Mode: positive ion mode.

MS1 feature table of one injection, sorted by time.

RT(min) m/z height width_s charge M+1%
17.09 385.302 6.5e1 8 - -
17.09 661.497 6.5e1 4 - -
17.09 511.399 6.2e1 8 - -
17.09 313.241 5.9e1 4 - -
17.09 458.359 4.1e1 8 - -
17.09 195.123 3.8e1 7 - -
17.10 461.382 1.0e2 34 - -
17.10 630.589 9.9e1 11 - -
17.10 479.430 9.8e1 4 - -
17.10 746.578 8.8e1 17 - -
17.10 721.567 8.4e1 8 - -
17.10 448.383 7.5e1 5 - -
17.10 681.578 7.3e1 7 - -
17.10 696.615 7.0e1 6 - -
17.10 146.982 5.7e1 5 - -
17.10 426.397 5.4e1 13 - -
17.10 802.622 4.5e1 4 - -
17.11 532.477 1.2e2 10 - -
17.11 670.579 1.1e2 5 - -
17.11 380.324 1.0e2 25 - -
17.11 491.421 1.0e2 12 - -
17.11 644.608 1.0e2 15 - -
17.11 411.355 9.3e1 16 - -
17.11 539.442 7.8e1 4 - -
17.11 744.597 7.8e1 16 - -
17.11 638.659 7.2e1 5 - -
17.11 595.603 7.1e1 7 - -
17.11 457.357 6.2e1 9 - -
17.11 707.488 4.9e1 4 - -
17.11 800.647 3.9e1 4 - -
17.12 499.399 1.1e2 27 - -
17.12 554.558 1.0e2 22 - -
17.12 380.329 9.5e1 10 - -
17.12 581.578 8.9e1 9 - -
17.12 395.339 7.1e1 6 - -
17.12 666.584 6.7e1 5 - -
17.12 367.316 6.1e1 8 - -
17.12 368.308 5.9e1 9 - -
17.12 788.619 5.7e1 23 - -
17.12 661.647 5.3e1 7 - -
17.12 349.298 5.2e1 5 - -
17.12 412.374 4.9e1 4 - -
17.12 650.554 4.9e1 3 - -
17.12 793.551 4.8e1 6 - -
17.12 434.371 4.4e1 18 - -
17.12 331.209 4.4e1 5 - -
17.12 635.439 4.3e1 3 - -
17.12 229.143 4.1e1 7 - -
17.12 591.557 1.1e2 12 - -
17.12 465.407 1.0e2 7 - -
17.12 595.507 9.4e1 6 - -
17.12 489.413 9.2e1 10 - -
17.12 490.435 8.2e1 4 - -
17.12 489.337 7.6e1 16 - -
17.12 405.321 7.4e1 11 - -
17.12 754.636 4.7e1 6 - -
17.13 505.442 1.1e2 14 - -
17.13 502.420 8.0e1 16 - -
17.13 690.694 6.4e1 4 - -
17.13 383.331 6.1e1 9 - -
17.13 409.355 5.0e1 10 - -
17.13 215.125 4.8e1 15 - -
17.13 704.701 4.7e1 4 - -
17.13 456.440 4.6e1 5 - -
17.13 718.716 4.1e1 5 - -
17.13 416.313 4.1e1 6 - -
17.13 327.251 3.0e1 7 - -
17.14 492.438 1.1e2 13 - -
17.14 526.536 7.8e1 12 - -
17.14 422.368 7.1e1 20 - -
17.14 367.312 6.1e1 2 - -
17.14 772.596 4.8e1 6 - -
17.15 447.359 1.1e2 5 - -
17.15 610.619 9.6e1 7 - -
17.15 539.522 8.4e1 5 - -
17.15 678.673 7.3e1 4 - -
17.15 102.091 7.0e1 44 - -
17.15 583.605 5.7e1 8 - -
17.16 575.516 1.1e2 5 - -
17.16 463.394 1.1e2 11 - -
17.16 449.381 9.8e1 26 - -
17.16 617.482 9.8e1 5 - -
17.16 501.407 9.1e1 13 - -
17.16 689.550 8.0e1 12 - -
17.16 476.412 8.0e1 21 - -
17.16 655.571 7.4e1 4 - -
17.16 420.345 6.7e1 7 - -
17.16 702.690 5.2e1 6 - -
17.16 195.125 4.6e1 8 - -
17.17 712.610 7.8e1 5 - -
17.17 417.315 6.8e1 5 - -
17.17 791.595 5.5e1 5 - -
17.17 481.357 4.3e1 4 - -
17.17 359.235 4.2e1 4 - -
17.17 415.303 1.1e2 15 - -
17.17 599.517 9.6e1 3 - -
17.17 423.357 9.4e1 5 - -
17.17 746.587 9.0e1 5 - -
17.17 408.358 8.2e1 5 - -
17.17 436.383 7.5e1 8 - -
